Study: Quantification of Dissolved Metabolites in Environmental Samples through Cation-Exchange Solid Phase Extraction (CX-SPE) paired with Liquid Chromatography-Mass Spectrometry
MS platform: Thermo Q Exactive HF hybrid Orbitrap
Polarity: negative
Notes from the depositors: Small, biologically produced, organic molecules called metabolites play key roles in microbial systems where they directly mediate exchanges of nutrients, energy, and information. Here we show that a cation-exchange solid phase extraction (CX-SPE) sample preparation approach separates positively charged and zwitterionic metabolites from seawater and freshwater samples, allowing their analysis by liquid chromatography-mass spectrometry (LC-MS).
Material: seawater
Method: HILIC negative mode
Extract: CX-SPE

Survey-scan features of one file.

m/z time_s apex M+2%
117.018 762 3.4e5 -
61.001 763 3.9e5 -
171.016 764 6.0e5 -
61.987 768 1.7e6 -
96.976 771 5.4e5 -
61.987 783 1.6e6 -
135.944 784 5.8e5 -
103.003 791 4.4e5 -
61.987 795 1.5e6 -
133.013 799 2.0e6 -
61.001 799 3.9e5 -
61.987 800 1.6e6 -
162.960 821 5.0e5 -
294.904 821 3.0e5 -
96.976 822 4.9e5 -
122.035 824 3.2e5 -
61.001 827 3.5e5 -
122.967 830 3.4e5 -
91.029 835 1.0e6 -
131.036 835 5.8e5 -
159.067 835 4.2e5 -
122.035 835 4.0e5 -
107.024 835 3.4e5 -
66.009 835 3.2e5 -
228.932 838 5.3e5 -
188.939 838 3.3e5 -
122.035 849 3.0e5 -
155.988 857 6.3e5 4
200.986 858 6.7e6 4
99.988 858 1.3e6 -
122.035 859 2.9e5 -
95.979 868 6.4e5 -
61.987 872 1.4e6 -
96.976 873 4.4e5 -
65.013 877 8.1e5 -
122.035 877 4.7e5 -
66.009 877 3.6e5 -
95.024 877 3.3e5 -
82.040 879 4.7e5 -
81.045 879 3.9e5 -
288.950 880 3.3e5 -
88.987 888 4.2e6 1
138.970 891 3.3e6 5
194.927 891 2.9e6 -
118.941 891 2.0e6 -
216.909 891 1.0e6 -
79.956 891 3.9e5 -
97.958 891 3.3e5 -
174.937 891 3.3e5 -
96.959 892 4.6e7 5
61.996 892 3.7e5 -
61.001 893 4.8e5 -
252.915 894 7.8e5 -
270.926 894 3.8e5 -
95.979 895 6.4e5 -
61.001 899 3.8e5 -
158.934 904 3.5e5 -
172.957 911 1.2e6 -
154.947 911 4.7e5 -
90.009 924 3.5e5 -
80.964 933 7.0e5 -
122.035 933 3.0e5 -
61.987 934 1.4e6 -
120.056 936 4.6e5 -
61.987 943 1.4e6 -
135.944 943 6.0e5 -
96.976 945 3.6e5 -
95.979 947 5.3e5 -
61.987 965 1.3e6 -
91.029 967 9.5e5 -
82.040 967 5.0e5 -
66.009 967 3.6e5 -
194.906 972 1.4e6 -
134.894 972 2.9e5 -
116.928 976 2.4e6 -
120.056 978 4.8e5 -
122.035 982 3.9e5 -
96.976 985 3.5e5 -
122.035 994 4.2e5 -
91.029 1002 8.4e5 -
122.035 1002 4.5e5 -
96.976 1006 3.3e5 -
61.987 1014 1.2e6 -
61.001 1015 3.9e5 -
91.029 1024 8.9e5 -
122.035 1024 5.3e5 -
61.001 1034 3.9e5 -
91.029 1035 8.4e5 -
122.035 1035 4.5e5 -
91.029 1048 9.3e5 -
122.035 1048 4.3e5 6
122.035 1060 3.7e5 -
110.035 1060 3.4e5 -
91.029 1073 8.7e5 -
157.015 1073 5.7e5 -
92.024 1073 5.3e5 -
90.009 1079 3.8e5 -
131.035 1080 6.0e5 -
120.056 1080 6.0e5 -
122.035 1080 5.3e5 -
61.987 1082 1.3e6 -
66.009 1084 3.7e5 -
61.987 1097 1.2e6 -
122.035 1109 5.3e5 -
61.987 1111 1.1e6 -
96.976 1119 3.4e5 -
124.051 1120 3.6e5 -
61.987 1132 1.2e6 -
81.045 1137 4.2e5 -
131.035 1148 5.6e5 -
61.996 1149 3.0e5 -
61.001 1151 3.3e5 -
82.029 1160 7.1e5 -
124.051 1160 4.6e5 -
123.055 1160 4.2e5 -
92.024 1161 8.5e5 -
82.040 1161 5.5e5 -
81.045 1161 5.1e5 -
98.024 1161 3.2e5 -
111.055 1161 3.1e5 -
61.987 1162 1.2e6 -
96.976 1162 3.2e5 -
118.040 1166 5.7e5 -
61.001 1175 3.6e5 -
61.987 1184 1.1e6 -
96.976 1189 3.0e5 -
61.987 1195 1.2e6 -
61.996 1195 2.9e5 -
124.051 1206 3.8e5 -
122.967 1212 3.7e5 -
120.056 1213 6.0e5 -
96.976 1216 3.3e5 -
61.001 1220 3.9e5 -
158.008 1224 3.8e5 -
105.045 1225 5.9e5 -
228.932 1227 6.0e5 -
124.051 1228 4.0e5 -
96.976 1228 3.4e5 -
95.979 1229 4.6e5 -
61.987 1232 1.1e6 -
162.959 1241 6.2e5 -
122.035 1242 8.2e5 -
124.051 1242 4.2e5 -
68.013 1243 9.2e5 -
61.001 1251 3.1e5 -
61.987 1254 1.2e6 -
135.944 1254 5.2e5 -
61.001 1255 4.7e5 -
107.024 1257 5.8e5 -
61.987 1261 1.2e6 -
188.939 1261 3.2e5 -
294.904 1261 3.0e5 -
118.040 1264 6.2e5 -
125.035 1264 3.3e5 -
106.040 1265 7.5e6 -
107.035 1265 2.7e6 -
109.040 1265 2.6e6 -
91.029 1265 1.5e6 -
145.051 1265 1.1e6 -
148.051 1265 9.3e5 3
122.035 1265 9.0e5 -
136.051 1265 8.7e5 -
92.024 1265 8.2e5 -
134.035 1265 7.8e5 -
120.056 1265 7.6e5 -
163.062 1265 7.5e5 -
131.035 1265 7.3e5 -
105.045 1265 6.7e5 -
130.040 1265 6.1e5 -
95.024 1265 4.9e5 -
86.024 1265 4.9e5 -
175.062 1265 4.7e5 -
124.051 1265 4.6e5 -
133.051 1265 4.3e5 -
108.019 1265 4.3e5 -
159.067 1265 4.2e5 -
98.024 1265 4.2e5 -
162.067 1265 3.9e5 -
99.019 1265 3.5e5 -
97.040 1265 3.2e5 -
147.067 1265 3.2e5 -
149.046 1265 3.2e5 -
121.051 1267 7.0e5 -
90.009 1267 4.1e5 -
123.055 1268 4.7e5 -
189.078 1268 3.0e5 -
61.987 1270 1.2e6 -
132.056 1275 1.6e6 -
82.029 1275 7.1e5 -
110.035 1275 5.1e5 -
124.051 1275 4.6e5 -
111.055 1275 3.5e5 -
156.012 1276 8.5e6 -
186.078 1276 3.4e5 -
61.001 1276 3.1e5 -
83.024 1282 2.6e6 -
82.040 1282 5.8e5 -
121.040 1282 3.8e5 -
100.985 1283 6.6e5 -
80.964 1283 5.3e5 -
81.045 1289 5.4e5 -
121.051 1290 6.5e5 -
118.040 1290 5.7e5 -
150.067 1290 5.2e5 -
107.024 1290 5.0e5 -
157.051 1290 4.9e5 -
171.067 1290 4.5e5 -
123.055 1290 4.1e5 -
124.051 1290 4.0e5 -
